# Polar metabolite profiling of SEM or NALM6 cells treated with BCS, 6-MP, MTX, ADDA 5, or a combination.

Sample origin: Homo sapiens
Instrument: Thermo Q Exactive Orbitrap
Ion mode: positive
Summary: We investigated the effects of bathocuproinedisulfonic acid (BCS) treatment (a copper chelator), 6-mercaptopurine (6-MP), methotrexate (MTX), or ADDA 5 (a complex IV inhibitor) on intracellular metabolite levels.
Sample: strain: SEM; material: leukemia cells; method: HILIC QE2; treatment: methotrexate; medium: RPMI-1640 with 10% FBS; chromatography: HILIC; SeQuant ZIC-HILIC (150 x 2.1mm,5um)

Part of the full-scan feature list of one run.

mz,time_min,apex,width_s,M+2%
404.886,18.65,4.3e5,26,-
823.293,18.65,4.2e5,7,-
837.719,18.65,4.1e5,26,-
793.764,18.65,4.0e5,22,-
73.196,18.65,3.9e5,23,-
753.745,18.65,3.4e5,16,-
699.768,18.65,3.4e5,23,-
923.683,18.65,3.0e5,23,-
624.330,18.65,2.9e5,28,-
943.684,18.65,2.8e5,12,-
89.107,18.65,2.8e5,28,-
930.727,18.65,2.7e5,10,-
85.219,18.65,2.2e5,28,-
73.195,18.65,2.1e5,26,-
822.739,18.65,2.1e5,23,-
212.936,18.68,1.5e6,32,-
826.738,18.68,1.5e6,23,-
665.819,18.68,1.5e6,22,-
696.818,18.68,1.4e6,20,-
749.800,18.68,1.3e6,20,-
718.801,18.68,1.3e6,22,-
707.810,18.68,1.2e6,22,-
694.846,18.68,1.2e6,25,-
612.836,18.68,1.1e6,25,-
954.683,18.68,1.1e6,25,-
643.837,18.68,1.1e6,22,-
875.773,18.68,1.0e6,19,-
870.701,18.68,9.9e5,22,-
292.876,18.68,9.5e5,32,-
610.864,18.68,8.9e5,26,-
848.718,18.68,8.3e5,16,-
811.801,18.68,7.9e5,20,-
466.856,18.68,7.8e5,20,-
769.810,18.68,7.7e5,20,-
554.813,18.68,7.6e5,23,-
332.868,18.68,6.9e5,29,-
910.720,18.68,6.7e5,23,-
751.773,18.68,6.1e5,22,-
700.766,18.68,5.5e5,13,-
804.726,18.68,4.4e5,17,-
226.904,18.68,4.0e5,22,-
655.329,18.68,3.8e5,22,-
842.800,18.68,3.5e5,19,-
528.853,18.68,3.5e5,29,-
657.302,18.68,3.4e5,20,-
294.873,18.68,3.0e5,32,-
635.321,18.68,2.9e5,17,-
941.718,18.68,2.8e5,12,-
400.837,18.68,2.8e5,33,-
542.321,18.68,2.7e5,16,-
317.915,18.68,2.5e5,26,-
718.831,18.68,2.2e5,29,-
544.797,18.68,2.1e5,13,-
605.791,18.70,1.5e6,23,-
623.828,18.70,1.5e6,23,-
780.800,18.70,1.2e6,17,-
729.792,18.70,1.1e6,13,-
833.783,18.70,1.0e6,22,-
791.791,18.70,1.0e6,20,-
594.803,18.70,1.0e6,23,-
932.702,18.70,7.8e5,22,-
711.754,18.70,7.1e5,23,-
886.763,18.70,7.0e5,22,-
709.781,18.70,6.5e5,17,-
740.783,18.70,6.4e5,20,-
674.835,18.70,5.6e5,13,-
689.773,18.70,5.5e5,12,-
758.818,18.70,5.3e5,19,-
815.746,18.70,5.3e5,13,-
438.832,18.70,5.1e5,25,-
739.311,18.70,4.5e5,19,-
750.300,18.70,4.3e5,19,-
686.328,18.70,3.8e5,12,-
918.266,18.70,3.6e5,17,-
719.301,18.70,3.5e5,14,-
666.320,18.70,3.4e5,28,-
781.301,18.70,3.1e5,20,-
70.754,18.70,3.0e5,25,-
697.320,18.70,2.9e5,25,-
500.329,18.70,2.8e5,19,-
75.200,18.70,2.4e5,14,-
994.702,18.70,2.2e5,10,-
803.284,18.70,2.1e5,17,-
531.329,18.70,1.9e5,10,-
100.752,18.70,1.9e5,17,-
91.420,18.70,1.9e5,9,-
425.287,18.70,1.9e5,13,-
80.085,18.70,1.6e5,20,-
158.165,18.72,1.6e6,92,-
634.819,18.72,1.4e6,19,-
950.738,18.72,1.1e6,22,-
274.925,18.72,1.1e6,30,-
917.765,18.72,9.6e5,19,-
157.083,18.72,8.6e5,25,-
413.860,18.72,8.4e5,20,-
727.819,18.72,8.0e5,26,-
340.903,18.72,7.8e5,29,-
959.755,18.72,7.7e5,19,-
398.884,18.72,6.6e5,26,-
824.764,18.72,4.6e5,22,-
526.831,18.72,4.6e5,25,-
939.746,18.72,4.4e5,20,-
413.265,18.72,4.3e5,30,-
274.890,18.72,4.3e5,20,-
572.805,18.72,4.1e5,23,-
593.330,18.72,3.9e5,23,-
708.311,18.72,3.5e5,17,-
981.737,18.72,3.2e5,19,-
877.745,18.72,3.1e5,14,-
972.719,18.72,3.0e5,20,-
582.339,18.72,2.9e5,19,-
462.877,18.72,2.8e5,28,-
889.744,18.72,2.6e5,29,-
743.758,18.72,2.3e5,7,-
865.283,18.72,2.2e5,10,-
250.949,18.72,2.0e5,19,-
84.970,18.72,1.5e5,9,-
685.827,18.75,1.2e6,20,-
625.787,18.75,1.1e6,17,-
656.800,18.75,1.1e6,19,-
864.783,18.75,9.4e5,22,-
678.767,18.75,8.3e5,19,-
340.860,18.75,7.8e5,29,-
948.764,18.75,7.0e5,20,-
84.963,18.75,6.8e5,12,-
477.846,18.75,6.2e5,23,-
897.755,18.75,5.2e5,20,-
976.664,18.75,5.1e5,22,-
422.884,18.75,3.4e5,29,-
773.753,18.75,3.1e5,20,-
446.813,18.75,2.8e5,13,-
532.833,18.75,2.7e5,23,-
730.294,18.75,2.6e5,13,-
792.293,18.75,2.6e5,17,-
846.744,18.75,2.6e5,9,-
77.643,18.75,2.6e5,17,-
960.256,18.75,2.4e5,12,-
949.266,18.75,2.2e5,14,-
275.031,18.75,2.1e5,28,-
77.640,18.75,1.5e5,26,-
553.814,18.77,1.5e6,28,-
550.838,18.77,1.3e6,22,-
128.961,18.77,1.0e6,28,-
601.846,18.77,1.0e6,19,-
234.905,18.77,9.9e5,32,-
274.897,18.77,9.8e5,29,-
128.992,18.77,9.1e5,29,-
398.840,18.77,6.7e5,32,-
340.864,18.77,6.3e5,28,-
855.764,18.77,5.9e5,16,-
633.849,18.77,4.6e5,26,-
721.776,18.77,4.4e5,20,-
380.848,18.77,4.2e5,28,-
487.867,18.77,4.2e5,25,-
970.746,18.77,4.1e5,26,-
835.755,18.77,4.0e5,20,-
862.810,18.77,3.5e5,17,-
572.822,18.77,3.3e5,29,-
606.294,18.77,3.2e5,13,-
447.347,18.77,3.0e5,29,-
340.854,18.77,2.9e5,19,-
553.312,18.77,2.8e5,22,-
594.831,18.77,2.7e5,28,-
334.865,18.77,2.6e5,35,-
961.727,18.77,2.5e5,13,-
193.131,18.77,2.3e5,30,-
616.813,18.77,2.1e5,30,-
274.791,18.77,1.7e5,16,-
659.776,18.80,7.4e5,22,-
403.885,18.80,6.2e5,25,-
817.719,18.80,5.9e5,22,-
717.831,18.80,5.3e5,16,-
274.935,18.80,5.3e5,29,-
979.765,18.80,4.6e5,20,-
946.791,18.80,4.1e5,22,-
765.739,18.80,4.0e5,22,-
358.918,18.80,3.2e5,29,-
656.831,18.80,3.1e5,20,-
248.931,18.80,3.0e5,17,-
728.320,18.80,2.9e5,23,-
111.055,18.80,1.5e5,17,-
890.699,18.82,3.8e5,14,-
834.285,18.82,3.5e5,23,-
488.868,18.82,2.4e5,30,-
795.737,18.82,2.2e5,23,-
292.908,18.82,2.0e5,26,-
80.085,18.82,1.3e5,7,-
128.944,18.84,8.0e5,23,-
895.783,18.84,7.9e5,19,-
645.810,18.84,7.9e5,25,-
853.792,18.84,7.4e5,12,-
119.086,18.84,5.8e5,220,-
615.812,18.84,5.5e5,25,-
128.994,18.84,5.4e5,10,-
908.745,18.84,4.3e5,28,-
465.885,18.84,3.4e5,26,-
302.905,18.84,3.0e5,25,-
213.146,18.84,2.5e5,26,-
136.062,18.84,2.2e5,71,-
315.936,18.87,3.1e5,9,-
316.187,18.87,2.8e5,39,-
128.981,18.89,1.4e5,15,-
128.971,18.92,4.4e5,28,-
133.079,18.92,2.1e5,67,-
163.112,18.92,1.9e5,74,-
761.793,18.92,1.6e5,7,-
163.133,18.94,2.2e5,77,-
180.964,18.94,1.9e5,19,-
228.196,18.94,1.5e5,71,-
358.880,18.97,1.7e5,13,-
184.181,18.97,1.4e5,65,-
112.112,18.97,1.3e5,68,-
186.944,18.99,2.8e5,29,-
170.096,18.99,2.0e5,72,-
164.920,18.99,1.8e5,22,-
296.131,18.99,1.6e5,67,-
237.164,18.99,1.5e5,62,-
425.286,18.99,1.3e5,15,-
89.060,18.99,1.3e5,67,-
159.113,19.01,2.0e5,84,-
414.005,19.01,1.7e5,65,-
128.941,19.01,1.7e5,9,-
187.126,19.06,2.6e5,68,-
226.936,19.06,2.0e5,23,-
84.964,19.06,1.8e5,7,-
234.077,19.06,1.7e5,18,-
125.071,19.06,1.7e5,67,-
135.102,19.11,8.0e5,750,-
185.092,19.11,1.3e5,61,-
420.331,19.14,1.6e5,65,-
159.169,19.14,1.5e5,36,-
146.165,19.19,1.2e6,238,-
630.783,19.19,1.9e5,9,-
74.096,19.21,1.2e6,93,-
462.819,19.21,8.1e5,12,-
502.812,19.21,4.6e5,12,-
568.783,19.21,4.5e5,11,-
608.776,19.21,2.6e5,9,-
674.746,19.21,2.3e5,9,-
692.782,19.21,1.7e5,9,-
158.154,19.21,1.5e5,65,-
608.802,19.21,1.4e5,11,-
306.263,19.21,1.3e5,70,-
670.802,19.21,1.3e5,9,-
356.855,19.24,1.6e6,12,7
396.848,19.24,1.2e6,12,6
131.086,19.24,5.3e5,639,-
334.873,19.24,2.3e5,14,-
418.856,19.24,1.9e5,12,-
440.838,19.24,1.6e5,11,-
524.820,19.24,1.4e5,11,-
268.902,19.24,1.3e5,12,-
144.921,19.24,1.3e5,11,-
546.803,19.24,1.3e5,14,-
690.720,19.24,1.3e5,8,-
184.920,19.26,1.2e6,15,-
584.757,19.26,3.4e5,9,-
518.786,19.26,3.3e5,9,-
224.912,19.26,2.1e5,14,-
624.749,19.26,1.6e5,9,-
94.930,19.29,8.1e5,6,-
412.822,19.29,7.0e5,11,-
478.793,19.29,5.1e5,9,-
600.732,19.29,2.2e5,8,-
534.760,19.29,2.1e5,9,-
306.857,19.31,1.6e6,12,12
372.829,19.31,1.0e6,11,12
494.768,19.31,4.0e5,11,-
350.847,19.31,1.8e5,11,-
78.956,19.34,1.5e6,27,-
428.795,19.34,4.8e5,12,-
616.705,19.34,1.5e5,11,-
550.734,19.34,1.5e5,12,-
200.894,19.36,8.4e5,21,-
388.803,19.36,6.7e5,14,-
444.770,19.36,3.6e5,14,-
510.742,19.36,3.3e5,11,-
324.830,19.36,2.6e5,15,-
390.801,19.36,1.4e5,14,-
366.821,19.36,1.4e5,15,-
202.892,19.36,1.3e5,18,-
488.760,19.36,1.3e5,12,-
322.831,19.39,1.2e6,15,-
526.716,19.39,2.9e5,15,-
404.777,19.41,4.9e5,41,-
466.778,19.41,1.5e5,21,-
160.896,19.41,1.4e5,20,-
460.744,19.44,2.9e5,38,-
250.051,19.44,1.7e5,51,-
260.857,19.44,1.5e5,24,-
216.868,19.46,6.4e5,26,-
340.804,19.46,2.7e5,35,-
542.690,19.46,2.2e5,35,-
406.775,19.46,1.8e5,24,-
160.895,19.46,1.4e5,21,-
338.805,19.49,9.3e5,37,-
422.749,19.49,1.7e5,35,-
180.871,19.52,2.0e5,24,-
382.795,19.52,1.9e5,37,-
520.709,19.52,1.6e5,29,-
420.751,19.54,4.7e5,34,-
300.811,19.54,4.6e5,29,-
476.718,19.54,2.1e5,31,-
398.769,19.54,1.7e5,28,-
218.866,19.54,1.5e5,28,-
314.787,19.57,6.5e5,23,-
96.928,19.57,6.5e5,23,-
436.725,19.57,2.9e5,26,-
316.785,19.57,2.3e5,23,-
232.842,19.57,2.1e5,25,-
138.919,19.57,1.4e5,46,-
354.779,19.59,6.3e5,31,-
135.080,19.59,4.6e5,349,-
356.778,19.59,2.2e5,29,-
558.663,19.59,1.7e5,28,-
370.753,19.62,2.6e5,25,-
176.872,19.62,1.3e5,9,-
438.723,19.64,1.3e5,26,-
123.040,19.95,3.0e5,52,16
171.113,19.95,2.2e5,72,-
212.095,19.98,1.0e6,55,15
164.067,19.98,1.8e5,52,19
